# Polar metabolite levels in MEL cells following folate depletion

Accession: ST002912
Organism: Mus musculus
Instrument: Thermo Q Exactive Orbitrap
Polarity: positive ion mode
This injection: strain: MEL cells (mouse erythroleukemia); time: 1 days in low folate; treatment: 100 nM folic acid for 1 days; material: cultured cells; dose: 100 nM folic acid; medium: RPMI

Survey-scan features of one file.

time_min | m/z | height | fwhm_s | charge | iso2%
7.25 | 233.914 | 2.3e5 | 18 | - | -
7.25 | 158.027 | 2.2e5 | 9 | - | -
7.25 | 235.913 | 2.0e5 | 16 | - | -
7.25 | 146.027 | 1.8e5 | 11 | - | -
7.25 | 171.076 | 1.8e5 | 9 | - | -
7.25 | 185.184 | 1.7e5 | 213 | - | -
7.25 | 288.203 | 1.1e5 | 8 | - | -
7.25 | 257.186 | 9.6e4 | 8 | - | -
7.25 | 471.105 | 9.0e4 | 101 | - | -
7.25 | 274.139 | 8.9e4 | 7 | - | -
7.25 | 334.160 | 8.8e4 | 9 | - | -
7.25 | 281.076 | 8.8e4 | 10 | - | -
7.25 | 310.164 | 8.7e4 | 7 | - | -
7.25 | 429.197 | 8.2e4 | 7 | - | -
7.25 | 390.079 | 7.1e4 | 7 | - | -
7.25 | 310.058 | 7.0e4 | 10 | - | -
7.25 | 316.211 | 6.1e4 | 18 | - | -
7.25 | 278.065 | 5.7e4 | 9 | - | -
7.27 | 467.186 | 2.0e5 | 8 | 1 | -
7.27 | 420.124 | 7.5e4 | 11 | - | -
7.29 | 244.094 | 7.0e5 | 11 | - | -
7.29 | 282.083 | 7.0e5 | 8 | 1 | -
7.29 | 250.050 | 1.2e5 | 13 | - | -
7.29 | 191.066 | 1.0e5 | 46 | - | -
7.29 | 103.955 | 9.7e4 | 73 | - | -
7.29 | 462.123 | 7.7e4 | 5 | - | -
7.29 | 392.118 | 7.6e4 | 8 | - | -
7.29 | 308.116 | 7.6e4 | 7 | - | -
7.29 | 354.336 | 6.8e4 | 7 | - | -
7.29 | 286.176 | 6.5e4 | 7 | - | -
7.29 | 321.975 | 6.4e4 | 7 | - | -
7.29 | 253.103 | 6.4e4 | 5 | - | -
7.29 | 422.384 | 6.2e4 | 7 | - | -
7.29 | 251.069 | 5.9e4 | 9 | - | -
7.29 | 340.258 | 5.8e4 | 7 | - | -
7.29 | 400.268 | 5.7e4 | 5 | - | -
7.29 | 281.174 | 5.7e4 | 11 | - | -
7.29 | 452.393 | 5.6e4 | 9 | - | -
7.33 | 210.196 | 7.3e5 | 44 | - | -
7.33 | 175.071 | 6.2e5 | 9 | - | -
7.33 | 154.044 | 5.0e5 | 213 | - | -
7.33 | 116.110 | 3.4e5 | 18 | - | -
7.33 | 417.039 | 2.3e5 | 11 | - | -
7.33 | 536.164 | 1.4e5 | 9 | - | -
7.33 | 310.176 | 1.0e5 | 13 | - | -
7.33 | 343.174 | 9.4e4 | 7 | - | -
7.33 | 258.072 | 9.3e4 | 9 | - | -
7.33 | 304.300 | 8.6e4 | 7 | - | -
7.33 | 415.210 | 7.9e4 | 9 | - | -
7.33 | 329.243 | 7.8e4 | 7 | - | -
7.33 | 314.095 | 7.5e4 | 7 | - | -
7.33 | 371.326 | 6.9e4 | 7 | - | -
7.33 | 263.145 | 5.9e4 | 7 | - | -
7.37 | 116.063 | 7.0e5 | 18 | - | -
7.37 | 116.058 | 6.6e5 | 18 | - | -
7.37 | 158.045 | 4.7e5 | 9 | - | -
7.37 | 212.212 | 2.5e5 | 45 | - | -
7.37 | 170.096 | 2.5e5 | 11 | - | -
7.37 | 290.134 | 2.1e5 | 11 | - | -
7.37 | 185.165 | 2.1e5 | 9 | - | -
7.37 | 262.091 | 2.0e5 | 10 | - | -
7.37 | 277.199 | 1.6e5 | 7 | - | -
7.37 | 488.357 | 1.6e5 | 9 | - | -
7.37 | 298.096 | 1.6e5 | 7 | - | -
7.37 | 444.161 | 1.5e5 | 14 | - | -
7.37 | 498.280 | 1.4e5 | 11 | 1 | -
7.37 | 257.124 | 1.4e5 | 7 | - | -
7.37 | 205.003 | 1.3e5 | 9 | - | -
7.37 | 313.175 | 1.2e5 | 11 | - | -
7.37 | 284.098 | 1.1e5 | 7 | - | -
7.37 | 363.097 | 1.1e5 | 7 | - | -
7.37 | 408.366 | 1.1e5 | 7 | - | -
7.37 | 356.206 | 1.0e5 | 7 | - | -
7.37 | 512.414 | 9.7e4 | 7 | - | -
7.38 | 264.106 | 1.7e5 | 9 | - | -
7.40 | 228.086 | 7.3e5 | 18 | - | -
7.40 | 121.087 | 3.2e5 | 11 | - | -
7.40 | 778.513 | 3.0e5 | 18 | - | -
7.40 | 329.097 | 2.8e5 | 17 | - | -
7.40 | 343.259 | 2.6e5 | 18 | - | -
7.40 | 326.017 | 2.0e5 | 10 | - | -
7.40 | 355.205 | 1.6e5 | 7 | - | -
7.40 | 209.077 | 1.5e5 | 62 | - | -
7.40 | 442.243 | 1.5e5 | 7 | - | -
7.40 | 91.743 | 1.4e5 | 14 | - | -
7.40 | 255.008 | 1.1e5 | 17 | - | -
7.40 | 407.176 | 1.1e5 | 9 | - | -
7.40 | 526.119 | 1.1e5 | 7 | - | -
7.40 | 358.297 | 1.1e5 | 7 | - | -
7.40 | 269.210 | 1.0e5 | 7 | - | -
7.40 | 454.408 | 1.0e5 | 7 | - | -
7.40 | 281.135 | 9.8e4 | 7 | - | -
7.42 | 384.143 | 2.3e5 | 11 | 1 | -
7.44 | 221.017 | 4.9e5 | 21 | - | -
7.44 | 760.582 | 4.1e5 | 39 | - | -
7.44 | 506.346 | 3.5e5 | 13 | 1 | -
7.44 | 245.113 | 3.3e5 | 18 | - | -
7.44 | 786.598 | 2.4e5 | 21 | - | -
7.44 | 328.161 | 2.0e5 | 9 | - | -
7.44 | 338.163 | 1.6e5 | 7 | - | -
7.44 | 332.330 | 1.5e5 | 9 | - | -
7.44 | 362.119 | 1.2e5 | 7 | - | -
7.44 | 269.081 | 1.1e5 | 7 | - | -
7.44 | 309.147 | 1.0e5 | 7 | - | -
7.48 | 160.034 | 6.4e5 | 16 | - | -
7.48 | 116.087 | 4.0e5 | 16 | - | -
7.48 | 237.147 | 3.2e5 | 14 | - | -
7.48 | 453.404 | 2.8e5 | 27 | - | -
7.48 | 501.389 | 2.1e5 | 19 | - | -
7.48 | 310.107 | 1.7e5 | 9 | - | -
7.48 | 263.076 | 1.6e5 | 7 | - | -
7.48 | 514.313 | 1.4e5 | 14 | - | -
7.48 | 409.269 | 1.4e5 | 11 | - | -
7.48 | 398.203 | 1.3e5 | 7 | - | -
7.48 | 71.073 | 1.3e5 | 18 | - | -
7.48 | 296.258 | 1.3e5 | 7 | - | -
7.48 | 414.247 | 1.1e5 | 7 | - | -
7.48 | 352.320 | 1.1e5 | 14 | - | -
7.48 | 289.103 | 1.1e5 | 7 | - | -
7.48 | 380.336 | 9.1e4 | 7 | - | -
7.52 | 130.159 | 7.0e5 | 85 | - | -
7.52 | 354.202 | 5.3e5 | 19 | 1 | -
7.52 | 217.118 | 5.2e5 | 27 | - | -
7.52 | 236.070 | 4.4e5 | 14 | - | -
7.52 | 250.050 | 2.7e5 | 5 | - | -
7.52 | 347.155 | 2.4e5 | 10 | - | -
7.52 | 115.987 | 2.0e5 | 11 | - | -
7.52 | 378.132 | 1.9e5 | 9 | - | -
7.52 | 417.040 | 1.9e5 | 61 | - | -
7.52 | 350.326 | 1.5e5 | 7 | - | -
7.52 | 534.378 | 1.3e5 | 7 | - | -
7.52 | 530.273 | 1.3e5 | 7 | - | -
7.52 | 414.271 | 1.2e5 | 7 | - | -
7.52 | 255.008 | 1.2e5 | 7 | - | -
7.52 | 315.227 | 1.2e5 | 7 | - | -
7.52 | 344.227 | 1.1e5 | 7 | - | -
7.52 | 261.144 | 1.1e5 | 7 | - | -
7.52 | 355.115 | 1.1e5 | 7 | - | -
7.52 | 406.181 | 1.1e5 | 7 | - | -
7.52 | 457.111 | 1.1e5 | 9 | - | -
7.52 | 410.184 | 1.1e5 | 7 | - | -
7.52 | 389.214 | 9.9e4 | 9 | - | -
7.52 | 434.141 | 9.2e4 | 7 | - | -
7.52 | 348.070 | 9.1e4 | 7 | - | -
7.56 | 189.123 | 6.2e5 | 16 | - | -
7.56 | 116.028 | 6.1e5 | 25 | - | -
7.56 | 194.117 | 4.5e5 | 227 | - | -
7.56 | 232.092 | 2.5e5 | 14 | - | -
7.56 | 212.212 | 2.5e5 | 18 | - | -
7.56 | 761.584 | 2.4e5 | 14 | - | -
7.56 | 185.165 | 1.4e5 | 34 | - | -
7.56 | 300.201 | 1.4e5 | 7 | - | -
7.56 | 254.075 | 1.3e5 | 7 | - | -
7.56 | 260.053 | 1.2e5 | 26 | - | -
7.56 | 359.254 | 1.1e5 | 18 | - | -
7.56 | 281.175 | 1.1e5 | 7 | - | -
7.56 | 448.363 | 1.0e5 | 14 | - | -
7.56 | 469.398 | 8.2e4 | 5 | - | -
7.56 | 371.327 | 7.9e4 | 7 | - | -
7.56 | 502.393 | 7.8e4 | 7 | - | -
7.59 | 116.078 | 4.3e5 | 14 | - | -
7.59 | 97.991 | 3.2e5 | 76 | - | -
7.59 | 239.148 | 1.6e5 | 74 | - | -
7.59 | 277.199 | 1.4e5 | 64 | - | -
7.59 | 257.124 | 1.3e5 | 9 | - | -
7.59 | 330.263 | 1.1e5 | 63 | - | -
7.59 | 256.175 | 9.7e4 | 10 | - | -
7.59 | 295.153 | 9.1e4 | 7 | - | -
7.59 | 356.243 | 8.9e4 | 38 | - | -
7.59 | 272.186 | 8.9e4 | 7 | - | -
7.59 | 277.150 | 8.8e4 | 7 | - | -
7.59 | 290.269 | 8.3e4 | 62 | - | -
7.59 | 279.093 | 7.9e4 | 9 | - | -
7.59 | 340.972 | 7.8e4 | 7 | - | -
7.59 | 304.299 | 7.5e4 | 7 | - | -
7.59 | 422.383 | 6.8e4 | 7 | - | -
7.59 | 384.078 | 6.5e4 | 5 | - | -
7.59 | 439.101 | 6.0e4 | 7 | 1 | -
7.59 | 270.048 | 5.9e4 | 7 | - | -
7.59 | 275.257 | 5.7e4 | 9 | - | -
7.59 | 432.279 | 5.6e4 | 7 | - | -
7.59 | 418.047 | 5.6e4 | 7 | - | -
7.61 | 307.113 | 4.0e5 | 30 | 1 | -
7.63 | 422.159 | 5.2e5 | 28 | 1 | -
7.63 | 88.076 | 4.7e5 | 64 | - | -
7.63 | 267.155 | 4.3e5 | 35 | 1 | -
7.63 | 343.233 | 4.3e5 | 15 | 1 | -
7.63 | 124.087 | 2.7e5 | 76 | - | -
7.63 | 226.180 | 2.5e5 | 76 | - | -
7.63 | 291.640 | 2.4e5 | 61 | - | -
7.63 | 377.112 | 2.1e5 | 14 | - | -
7.63 | 142.096 | 1.4e5 | 11 | - | -
7.63 | 235.913 | 1.3e5 | 44 | - | -
7.63 | 90.091 | 1.3e5 | 69 | - | -
7.63 | 385.219 | 1.3e5 | 16 | - | -
7.63 | 233.915 | 1.3e5 | 41 | - | -
7.63 | 332.331 | 1.1e5 | 7 | - | -
7.63 | 151.096 | 1.0e5 | 60 | - | -
7.63 | 444.308 | 9.7e4 | 56 | - | -
7.63 | 316.284 | 8.4e4 | 7 | - | -
